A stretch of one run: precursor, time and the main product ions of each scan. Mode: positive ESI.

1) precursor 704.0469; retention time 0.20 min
84.9073(9)
206.9650(7)
255.0314(8)
342.9142(7)
387.9289(8)
502.4454(7)
531.1635(8)
549.9249(7)
570.0938(7)
602.0244(12)
635.2561(8)
644.0095(100)
645.0106(7)
690.4240(9)

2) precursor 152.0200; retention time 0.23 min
76.0707(53)
77.0397(5)
77.0732(6)
88.0306(5)
90.9721(7)
128.0158(3)
146.0267(3)
147.0306(4)
152.0193(100)

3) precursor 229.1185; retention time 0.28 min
114.0600(7)
115.0649(7)
118.0775(8)
132.0598(20)
137.0423(4)
143.0801(3)
169.0320(7)
171.0701(4)
201.0114(4)
201.0856(3)
204.9629(6)
207.9358(4)
214.0744(4)
229.1194(100)

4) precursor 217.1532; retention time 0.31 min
76.0717(5)
84.0382(8)
98.9796(6)
113.0703(6)
130.0881(6)
158.0779(10)
172.0880(6)
175.1165(6)
176.0021(5)
179.0449(5)
194.0964(7)
199.1414(6)
200.0997(7)
217.1539(100)

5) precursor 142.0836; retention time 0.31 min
84.9556(4)
95.0572(5)
96.0737(14)
125.1020(3)
136.9480(3)
142.0842(100)

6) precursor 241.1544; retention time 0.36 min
114.0619(4)
115.0001(3)
136.0769(3)
166.0800(3)
177.7959(3)
180.0966(3)
196.0807(12)
198.9911(4)
219.9544(3)
220.8073(3)
224.9875(3)
229.9206(3)
238.9706(5)
241.1546(100)

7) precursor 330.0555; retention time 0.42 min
99.0405(8)
116.0703(21)
136.0622(17)
136.9337(6)
149.0556(100)
150.0603(7)
157.0779(9)
169.1135(10)
240.9739(6)
249.0106(7)
276.9659(10)
314.0974(12)
316.1296(9)
330.0599(48)

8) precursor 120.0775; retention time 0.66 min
78.9802(8)
97.0039(7)
103.0543(12)
120.0781(100)

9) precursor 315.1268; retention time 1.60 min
134.9602(7)
136.9276(6)
149.0560(100)
150.0623(17)
159.0225(6)
177.0284(8)
211.0485(5)
214.9726(7)
256.9825(7)
257.1131(4)
274.9979(14)

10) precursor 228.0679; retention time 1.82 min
109.1053(8)
123.0784(12)
128.9450(14)
136.9261(6)
154.9525(5)
167.0646(10)
180.0590(6)
180.9474(11)
186.9567(8)
198.0698(13)
202.9601(7)
204.9705(7)
214.0473(12)
228.0676(100)

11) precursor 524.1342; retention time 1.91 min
167.0913(29)
184.0933(6)
196.0404(9)
214.0520(100)
215.0578(14)
220.8687(10)
234.9086(7)
287.9324(9)
337.1090(7)
339.0947(7)
388.8813(8)
390.8645(7)
414.7462(8)
445.8297(7)

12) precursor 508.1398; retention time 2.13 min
136.0723(8)
151.0982(20)
165.0086(8)
198.0578(100)
199.0597(24)
311.0830(7)
372.8302(5)
387.8718(7)
396.8421(5)
410.8486(5)
427.8691(6)
445.4392(6)
492.1359(5)
508.1382(20)

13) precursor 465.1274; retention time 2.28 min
190.0805(14)
209.9285(11)
265.0270(8)
295.1296(9)
298.1165(61)
299.1284(8)
300.1251(20)
313.1396(45)
314.1481(19)
323.0258(11)
344.1027(20)
351.0490(8)
362.9148(11)
465.1254(100)

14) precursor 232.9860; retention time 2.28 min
106.9935(30)
122.0230(32)
125.9314(32)
138.0898(85)
173.0587(27)
179.0229(100)
181.0223(32)

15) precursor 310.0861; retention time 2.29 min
83.0234(4)
88.0352(9)
130.0470(28)
181.0420(100)
182.0438(8)
199.0269(10)
280.9979(26)

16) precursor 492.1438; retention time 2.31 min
135.0493(5)
151.0955(4)
182.0571(8)
184.0672(6)
277.0833(5)
284.0945(4)
316.1112(52)
317.1126(10)
318.1109(5)
346.9560(7)
370.8700(6)
371.0345(4)
390.8743(4)
492.1478(100)

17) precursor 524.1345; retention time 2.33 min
166.0738(9)
182.0584(17)
184.0651(9)
214.0543(9)
250.9962(9)
337.0986(12)
346.1208(70)
348.1018(24)
349.1219(13)
350.1042(12)
485.1247(8)
491.9470(12)
522.1564(80)
524.1335(100)

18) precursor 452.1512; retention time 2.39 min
152.0846(7)
165.0922(5)
166.0907(4)
269.1496(4)
281.1531(3)
283.1590(3)
285.1403(33)
286.1415(9)
299.1565(6)
300.1656(54)
301.1697(11)
331.1319(20)
332.1252(3)
452.1489(100)

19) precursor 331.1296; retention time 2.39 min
136.0752(27)
149.0568(71)
150.0562(10)
151.0970(69)
165.0109(9)
166.0922(6)
168.1000(23)
180.0445(25)
182.0585(7)
198.0565(90)
284.1447(5)
286.0820(6)
314.0991(7)
331.1286(100)

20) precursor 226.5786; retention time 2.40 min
76.0136(11)
121.0872(8)
122.0222(15)
149.0742(9)
150.0603(9)
150.0899(47)
151.0796(17)
152.0914(11)
152.9901(20)
165.0952(17)
166.0660(100)
168.1035(14)
181.0370(25)
182.0434(43)

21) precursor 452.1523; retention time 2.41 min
152.0858(12)
165.0973(7)
285.1422(51)
299.1552(9)
300.1665(64)
301.1705(10)
312.7112(8)
331.1261(28)
333.9713(6)
336.1042(5)
347.0864(6)
390.9298(5)
411.9438(6)
452.1522(100)

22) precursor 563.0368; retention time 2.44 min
83.0209(10)
283.1340(7)
289.0857(13)
292.1707(5)
293.0131(100)
294.0176(14)
338.1291(6)
345.1002(6)
374.6515(10)
412.9914(6)
450.9655(8)
459.1277(5)
517.9663(10)
561.2899(9)

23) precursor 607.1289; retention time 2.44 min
278.8621(7)
337.1034(100)
337.1431(11)
338.1091(33)
339.1107(12)
343.9729(8)
363.0088(8)
365.1433(8)
406.4442(7)
412.9804(11)
416.8654(7)
470.8409(7)
479.0706(11)
525.0184(8)

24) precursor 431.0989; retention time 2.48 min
149.0568(4)
184.0599(4)
220.9973(4)
237.0544(4)
255.0643(100)
256.0705(10)
431.1039(13)

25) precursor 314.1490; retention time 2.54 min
105.0264(4)
149.0577(51)
150.0626(2)
172.9801(2)
195.0388(3)
213.0058(2)
232.9674(2)
238.0966(2)
252.1211(2)
266.0898(3)
284.1230(2)
298.0807(3)
298.1191(2)
314.1507(100)

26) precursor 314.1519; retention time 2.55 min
149.0575(100)
150.0608(8)
150.0889(8)
159.0124(5)
182.0600(12)
183.0662(5)
213.0086(5)
230.9140(5)
254.9178(8)
268.2000(5)
293.9710(5)
299.1226(13)
312.1265(5)
314.1516(50)

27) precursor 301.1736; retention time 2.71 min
109.0926(2)
208.9005(2)
231.1666(2)
253.1148(2)
254.7490(4)
255.1121(2)
269.1532(3)
271.1301(5)
283.1710(3)
285.2003(2)
286.1510(7)
287.1527(2)
299.1586(12)
301.1749(100)

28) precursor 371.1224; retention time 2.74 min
188.0710(11)
190.0812(30)
191.0921(11)
204.0247(18)
220.0405(20)
221.0275(48)
222.0308(12)
263.1147(6)
306.0714(7)
313.1491(7)
338.1698(8)
349.0033(16)
353.1274(7)
371.1209(100)

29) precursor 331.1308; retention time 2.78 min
120.0735(1)
147.0629(1)
149.0585(13)
150.0637(1)
258.1264(1)
272.1422(2)
281.1226(1)
283.1214(3)
294.9517(1)
298.1478(5)
315.1275(1)
316.1033(3)
317.1075(1)
331.1310(100)

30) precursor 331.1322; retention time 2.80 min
149.0574(19)
150.0885(3)
168.0993(2)
258.1323(4)
271.1391(1)
272.1508(3)
273.1507(2)
283.1257(3)
291.2951(1)
298.1517(5)
299.1544(2)
301.0901(2)
316.0990(2)
331.1313(100)

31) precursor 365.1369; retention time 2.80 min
145.0221(9)
172.0654(9)
190.0844(10)
216.0556(8)
222.9551(9)
244.1029(8)
269.8846(7)
288.9866(6)
305.2062(6)
313.0627(9)
343.0826(7)
347.2927(8)
363.1854(9)
365.1336(100)

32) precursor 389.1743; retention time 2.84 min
152.0875(8)
179.9866(8)
184.0471(9)
200.8877(8)
231.1538(9)
280.9422(8)
282.8961(10)
286.9854(7)
288.9880(8)
329.9968(8)
330.1224(8)
331.1317(44)
358.2117(10)
389.1733(100)

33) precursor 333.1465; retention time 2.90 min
149.0568(22)
150.0900(4)
152.0880(18)
166.0340(5)
167.1064(4)
182.0627(37)
183.0600(4)
231.2772(5)
249.1352(3)
299.1051(3)
300.1617(6)
301.1696(5)
331.1309(34)
333.1461(100)

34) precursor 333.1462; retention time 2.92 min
149.0578(23)
150.0893(8)
151.0957(9)
152.0870(8)
168.0993(6)
182.0620(15)
183.0662(6)
291.1135(4)
300.1643(4)
301.1726(4)
316.1056(4)
331.1304(86)
331.2164(9)
333.1435(100)

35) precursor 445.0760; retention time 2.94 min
136.0651(6)
151.0986(26)
166.0352(7)
182.0632(100)
183.0665(6)
185.0562(7)
281.1483(6)
285.1402(6)
300.1579(14)
301.1795(10)
331.1327(11)
365.1219(60)
366.1286(9)
443.3333(8)

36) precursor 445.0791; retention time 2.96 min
85.0957(7)
119.0810(6)
150.0818(7)
151.0920(9)
182.0609(100)
239.1540(6)
267.1387(7)
285.1411(16)
300.1645(14)
321.1291(7)
323.0301(9)
366.1044(12)
380.9996(8)
385.8311(7)

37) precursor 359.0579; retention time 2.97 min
163.0720(16)
183.1410(8)
249.0549(6)
259.0205(6)
267.0970(7)
273.0617(6)
275.0670(8)
279.0925(6)
285.1127(8)
297.0711(7)
301.1699(7)
302.1427(9)
337.8858(7)
359.0597(100)

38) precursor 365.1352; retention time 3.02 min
89.0548(5)
136.9708(7)
141.1537(5)
150.0911(11)
152.0938(5)
163.0060(7)
168.1011(4)
169.1036(5)
196.1288(5)
214.0421(7)
243.1032(5)
292.9981(5)
363.1406(5)
365.1360(100)

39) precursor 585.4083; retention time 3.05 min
83.0184(7)
199.1157(5)
215.1461(5)
243.9387(6)
257.0101(5)
272.1949(5)
272.2281(5)
275.2183(100)
276.2227(19)
316.9593(5)
372.9927(5)
390.1304(5)
397.8658(6)
558.0123(7)

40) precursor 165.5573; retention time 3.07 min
84.9660(47)
100.0515(44)
125.0570(39)
125.9833(37)
129.0500(42)
143.9925(68)
147.0971(29)
148.0733(100)
154.0442(51)
155.0466(47)
156.0481(41)
162.0028(51)
164.0262(29)

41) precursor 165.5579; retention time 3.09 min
103.0232(57)
103.0671(46)
122.0944(44)
138.0727(100)
143.9948(46)
149.0565(44)
154.0896(67)
156.0502(44)

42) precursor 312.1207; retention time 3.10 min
85.0291(8)
107.0462(3)
121.0976(3)
144.1009(4)
149.0549(10)
149.0938(5)
194.9941(3)
202.0609(3)
251.1275(11)
276.1379(3)
277.1530(6)
289.0305(3)
310.2019(46)
312.1201(100)

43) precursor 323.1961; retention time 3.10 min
123.0374(6)
140.1012(5)
149.0918(9)
176.8908(8)
190.9857(7)
199.1135(10)
203.0533(6)
213.1257(14)
227.1393(14)
229.1269(6)
256.0141(5)
263.0558(6)
282.9205(8)
323.1974(100)

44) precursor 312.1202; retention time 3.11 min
85.0245(15)
86.0290(4)
93.0287(4)
121.0993(12)
149.0571(17)
149.1021(4)
192.9248(4)
200.0973(4)
251.1285(12)
310.2038(100)
312.1217(81)

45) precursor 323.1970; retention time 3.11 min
75.0915(4)
152.1488(4)
213.1313(5)
214.1282(6)
221.0039(3)
227.1392(11)
239.0547(4)
246.9875(4)
251.0817(3)
262.9249(3)
267.2715(5)
287.2120(5)
303.1413(3)
323.1976(100)

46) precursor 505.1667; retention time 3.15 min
83.0140(6)
136.0796(6)
152.0866(8)
185.0823(6)
191.1306(6)
257.1462(5)
285.1470(14)
298.8672(5)
299.1598(9)
300.1656(66)
301.1697(6)
333.2397(6)
503.2114(10)
505.1644(100)

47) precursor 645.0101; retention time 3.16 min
143.0469(22)
322.8792(22)
337.1091(32)
367.0173(24)
395.9721(21)
400.2836(20)
430.2999(24)
430.9733(22)
539.0620(25)
542.8289(23)
549.1026(29)
549.2636(41)
563.8835(22)
645.0179(100)

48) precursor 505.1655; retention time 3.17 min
135.1076(9)
151.0793(11)
152.0876(23)
182.0639(9)
182.1053(9)
198.1094(9)
267.0717(10)
285.1451(32)
300.1675(91)
316.9594(9)
331.1351(9)
384.1533(10)
429.4209(13)
505.1640(100)

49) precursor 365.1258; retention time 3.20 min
195.0676(52)
199.0218(100)
231.9774(67)
247.1360(60)
262.8913(50)
280.9386(50)
291.0723(57)
299.0521(57)
303.0928(52)
304.8962(55)
305.1303(52)
340.9953(71)
346.9183(62)
347.0572(60)

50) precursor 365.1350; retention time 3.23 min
145.0451(7)
206.0920(7)
242.8606(5)
247.0137(5)
247.0886(5)
269.0756(6)
299.1103(6)
299.9783(5)
310.1561(5)
338.9857(5)
346.0827(6)
347.9492(6)
365.1393(100)

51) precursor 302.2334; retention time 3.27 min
85.0211(15)
113.1269(7)
114.1181(7)
184.1359(7)
195.0367(6)
235.9766(7)
239.0693(7)
243.1563(14)
244.1705(7)
261.1803(7)
273.0268(7)
274.8271(9)
276.9535(7)
302.2348(100)

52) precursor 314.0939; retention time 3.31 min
149.0573(85)
163.0544(7)
167.0331(6)
212.2037(7)
212.9997(10)
214.9992(7)
227.9937(6)
232.9807(11)
252.1127(6)
254.9563(6)
255.1880(7)
270.1351(6)
274.9426(6)
314.0953(100)

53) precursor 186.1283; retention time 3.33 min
75.0176(6)
95.0102(8)
118.9392(6)
121.0614(5)
127.0888(5)
145.1006(25)
163.0008(4)
163.0805(5)
163.1135(100)
164.1192(5)
165.1192(5)
181.1228(5)

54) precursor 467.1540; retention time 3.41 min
199.0238(11)
211.1412(8)
291.1193(100)
292.1236(33)
309.0950(8)
310.8866(8)
317.1908(8)
338.2548(9)
370.0496(10)
370.9655(11)
412.2533(9)
426.9177(8)
430.2899(10)
467.1583(65)

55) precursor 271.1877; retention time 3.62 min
125.0653(6)
153.0309(5)
169.9348(5)
215.0863(5)
219.9947(9)
260.0385(7)
264.8895(4)
271.1903(100)

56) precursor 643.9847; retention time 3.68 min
217.1223(58)
351.0229(71)
365.1110(50)
371.0854(100)
428.7099(61)
464.8233(63)
505.4909(63)
520.8833(58)
520.9846(82)
536.9974(68)
561.2831(82)
561.6527(53)
584.9424(61)
605.0215(58)

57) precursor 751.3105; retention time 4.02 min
187.0406(4)
230.9339(5)
362.8610(7)
389.0563(4)
430.0446(5)
437.1951(100)
438.1848(18)
439.1912(10)
549.0715(5)
577.6964(5)
603.0688(4)
622.0257(4)
665.1057(5)
687.0385(6)

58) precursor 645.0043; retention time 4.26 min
342.9972(45)
479.0157(98)
487.9360(48)
488.0646(48)
516.0441(93)
522.6887(65)
528.0809(58)
536.7156(72)
538.7425(100)
566.0557(48)
579.1237(48)
582.7252(48)
604.8058(67)
645.0115(72)

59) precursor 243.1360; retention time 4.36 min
79.0470(9)
166.1560(7)
233.5520(6)
243.1364(100)

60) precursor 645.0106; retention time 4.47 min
205.0004(29)
288.9639(27)
300.1603(34)
373.0031(28)
459.0961(20)
467.0589(23)
482.9437(20)
500.8003(20)
509.7875(26)
552.6527(23)
596.7562(22)
600.9594(22)
625.0887(21)
645.0051(100)

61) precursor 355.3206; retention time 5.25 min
75.0215(8)
113.0724(13)
125.1249(9)
131.0861(11)
146.1082(7)
308.8745(7)
313.2940(30)
314.3050(9)
331.3053(100)
332.3057(30)
333.3063(12)
349.3189(12)
353.2657(13)
355.3189(18)

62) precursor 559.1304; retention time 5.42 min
223.0633(7)
224.0634(6)
225.0443(2)
226.0505(2)
299.0598(3)
301.0631(3)
337.1017(3)
355.0656(2)
371.0948(4)
372.0982(8)
373.0974(8)
374.1105(3)
375.1039(3)
559.1315(100)

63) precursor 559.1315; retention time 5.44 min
223.0628(2)
224.0609(2)
225.0622(4)
299.0717(3)
356.0692(2)
357.0672(3)
367.2119(2)
371.1066(5)
372.0956(2)
373.0950(6)
374.1522(1)
375.0928(3)
516.9283(2)
559.1317(100)

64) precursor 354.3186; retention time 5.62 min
95.0099(8)
101.0431(6)
127.0970(6)
147.0831(10)
149.1029(8)
160.0703(6)
167.1885(7)
313.2938(33)
314.2970(11)
315.2887(7)
331.3015(100)
331.8958(6)
332.3005(22)
354.3179(41)

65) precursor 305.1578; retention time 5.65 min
127.0730(7)
132.9837(6)
167.9891(7)
172.0743(5)
192.8751(5)
193.8759(9)
213.0914(6)
252.9037(6)
253.9004(5)
280.9007(18)
280.9798(6)
282.8847(9)
298.9027(5)
305.1561(100)

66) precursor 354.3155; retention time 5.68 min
77.0010(18)
95.0132(14)
99.0572(12)
111.0615(6)
131.0852(12)
147.0818(9)
149.0818(8)
187.0928(5)
295.2819(8)
313.2942(18)
314.2816(6)
331.3029(100)
332.3033(23)
333.3077(9)

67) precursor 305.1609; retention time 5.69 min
80.9367(7)
234.8893(5)
236.8845(5)
241.8966(5)
252.9042(10)
254.8949(6)
262.9021(4)
263.1547(5)
284.0143(8)
286.1335(5)
287.0839(5)
303.1387(18)
303.1738(5)
305.1570(100)

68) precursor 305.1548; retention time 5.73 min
98.1003(11)
163.9241(5)
176.9480(6)
214.2414(5)
216.9236(6)
219.8999(7)
236.8397(6)
244.8891(9)
245.1116(6)
251.8923(6)
264.8900(6)
266.0850(6)
282.8997(9)
305.1582(100)

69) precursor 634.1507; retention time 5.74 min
224.0620(8)
225.0519(8)
282.0562(5)
301.0626(9)
355.0702(9)
356.0720(8)
357.0747(9)
358.0661(12)
359.0711(12)
372.1018(13)
373.1025(12)
374.0964(12)
375.1015(7)
634.1503(100)

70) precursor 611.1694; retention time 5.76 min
223.0613(32)
285.0067(23)
286.0139(15)
299.0633(18)
355.0718(100)
356.0752(48)
357.0678(29)
359.0190(15)
371.1026(91)
372.1021(66)
373.0924(15)
429.0900(23)
445.1143(19)
446.1271(23)

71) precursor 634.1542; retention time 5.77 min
281.0607(62)
283.2613(50)
304.0531(50)
337.1886(76)
358.0616(52)
373.0621(50)
373.1174(100)
374.0829(88)
396.7210(57)
401.0996(50)
447.1210(67)
453.0478(62)
631.0858(55)
632.4821(71)

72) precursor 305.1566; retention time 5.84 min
128.9607(6)
179.1045(8)
203.8782(6)
217.8795(6)
230.8489(7)
234.8985(7)
244.8830(5)
251.8869(6)
253.9113(6)
266.8763(5)
270.9118(6)
280.9008(13)
299.8867(7)
305.1566(100)

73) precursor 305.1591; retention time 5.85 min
193.8821(3)
198.0866(3)
213.8995(3)
218.8799(3)
234.8727(3)
245.8346(3)
246.8912(3)
252.9105(6)
254.0441(6)
260.1323(5)
269.9196(3)
280.8986(11)
297.9124(4)
305.1556(100)

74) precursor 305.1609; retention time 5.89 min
80.9411(7)
148.9593(6)
179.9010(6)
193.0799(7)
209.8980(7)
211.0570(7)
236.9123(6)
250.8883(8)
259.8983(6)
262.9168(9)
280.0148(7)
280.8913(11)
282.8918(9)
305.1576(100)

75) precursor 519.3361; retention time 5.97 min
192.9115(6)
217.0997(13)
291.1111(20)
347.1790(100)
348.1864(25)
401.2602(12)
402.9641(8)
403.2419(50)
404.2494(14)
450.9644(8)
459.3065(88)
460.3046(29)
481.2854(7)
517.3666(7)

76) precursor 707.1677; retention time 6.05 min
184.0704(11)
203.0572(9)
355.0663(8)
356.0461(8)
356.0761(12)
360.0209(8)
361.0196(9)
371.1039(12)
372.0968(9)
373.0999(30)
429.1030(12)
431.0860(18)
445.1253(18)
707.1689(100)

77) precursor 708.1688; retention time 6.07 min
225.0619(7)
226.0447(6)
299.0626(6)
301.0590(7)
356.0703(8)
357.0689(10)
358.0700(9)
371.0974(7)
373.1008(15)
374.0984(9)
375.1007(9)
429.0901(8)
431.0903(11)
708.1700(100)

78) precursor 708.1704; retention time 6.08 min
184.0810(10)
223.0628(9)
268.9935(6)
299.0832(7)
300.0663(8)
355.0755(6)
357.0627(11)
360.0264(8)
371.1014(8)
373.0967(15)
374.1030(11)
431.0858(7)
432.0789(8)
708.1674(100)

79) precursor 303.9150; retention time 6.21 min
216.0349(18)
221.8790(19)
234.8904(45)
235.8901(18)
236.9080(26)
244.8832(17)
250.8927(20)
252.9063(38)
260.2416(19)
262.8892(40)
264.8855(21)
280.8669(16)
280.9008(100)
298.9098(46)

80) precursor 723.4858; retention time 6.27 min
133.0074(7)
217.1025(7)
330.8364(7)
361.2744(25)
495.2537(10)
496.2652(7)
551.3320(29)
607.3932(60)
608.3935(20)
663.4532(100)
664.4573(48)
665.4475(12)
685.4435(34)
686.4344(19)

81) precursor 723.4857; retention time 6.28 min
383.1426(6)
439.2018(5)
495.2707(22)
496.2722(5)
551.3309(33)
552.3334(9)
607.3908(56)
608.3959(28)
663.4534(100)
664.4576(57)
665.4606(14)
685.4383(28)
686.4486(17)

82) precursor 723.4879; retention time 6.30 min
439.2124(8)
495.2661(19)
496.2697(4)
551.3286(25)
552.3308(9)
607.3929(37)
608.3929(16)
663.4557(100)
664.4551(51)
665.4571(13)
685.4304(28)
686.4515(5)

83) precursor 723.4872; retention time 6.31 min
383.1462(4)
439.2104(5)
495.2655(15)
496.2707(6)
551.3292(15)
552.3370(8)
607.3928(23)
608.3925(11)
663.4537(100)
664.4586(55)
665.4589(10)
685.4369(20)
686.4431(7)

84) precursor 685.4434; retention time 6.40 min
149.0400(1)
229.9777(1)
459.9541(1)
495.2966(1)
496.2709(1)
517.2419(1)
609.3978(1)
636.9834(1)
640.7029(1)
643.5770(1)
664.4412(2)
665.4669(3)
668.8541(1)
685.4378(100)

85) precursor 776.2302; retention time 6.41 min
223.0605(19)
297.0854(20)
299.0651(36)
355.0702(62)
356.0737(34)
359.0264(26)
371.1014(100)
372.1086(23)
373.0933(18)
429.0941(18)
430.0922(19)
445.1184(36)
446.1276(25)
504.1039(16)

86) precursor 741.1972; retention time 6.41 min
149.0432(17)
167.0542(16)
239.0966(37)
281.0472(29)
299.0639(100)
300.0609(51)
355.0705(39)
359.0316(52)
415.0340(32)
429.0880(38)
430.0929(35)
503.1044(43)
504.1065(26)
505.1137(25)

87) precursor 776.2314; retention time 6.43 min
223.0647(30)
281.0509(12)
297.0836(12)
299.0624(23)
355.0697(55)
356.0689(21)
359.0294(16)
371.1017(100)
372.1015(33)
373.0964(26)
429.0868(21)
445.1192(45)
446.1235(20)
503.1115(15)

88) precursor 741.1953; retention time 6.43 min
225.0426(31)
239.0932(25)
281.0518(27)
299.0612(100)
300.0623(30)
355.0717(28)
356.0688(19)
359.0286(67)
360.0277(22)
415.0341(36)
429.0876(54)
430.0886(30)
503.1057(51)
505.1133(18)

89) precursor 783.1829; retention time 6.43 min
125.0859(16)
225.0464(15)
300.0564(12)
301.0600(14)
355.0698(18)
358.0641(14)
361.0266(16)
371.0991(18)
373.1003(32)
374.0992(17)
375.1031(14)
446.1271(15)
781.1896(100)
783.1867(68)

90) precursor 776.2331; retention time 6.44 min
223.0607(37)
297.0819(20)
299.0592(25)
355.0703(75)
356.0674(34)
359.0243(27)
371.1014(100)
372.1027(44)
373.0956(16)
429.0894(38)
445.1163(45)
446.1203(16)
447.1207(14)
503.1098(13)

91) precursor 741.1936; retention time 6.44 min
225.0456(24)
239.0950(29)
281.0534(43)
299.0642(98)
300.0610(46)
355.0727(28)
359.0274(35)
360.0309(18)
415.0383(26)
429.0884(100)
430.0952(18)
503.1053(70)
504.1042(36)
505.1170(19)

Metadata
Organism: Homo sapiens
MS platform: maXis
This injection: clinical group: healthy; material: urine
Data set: DrugMetabolism
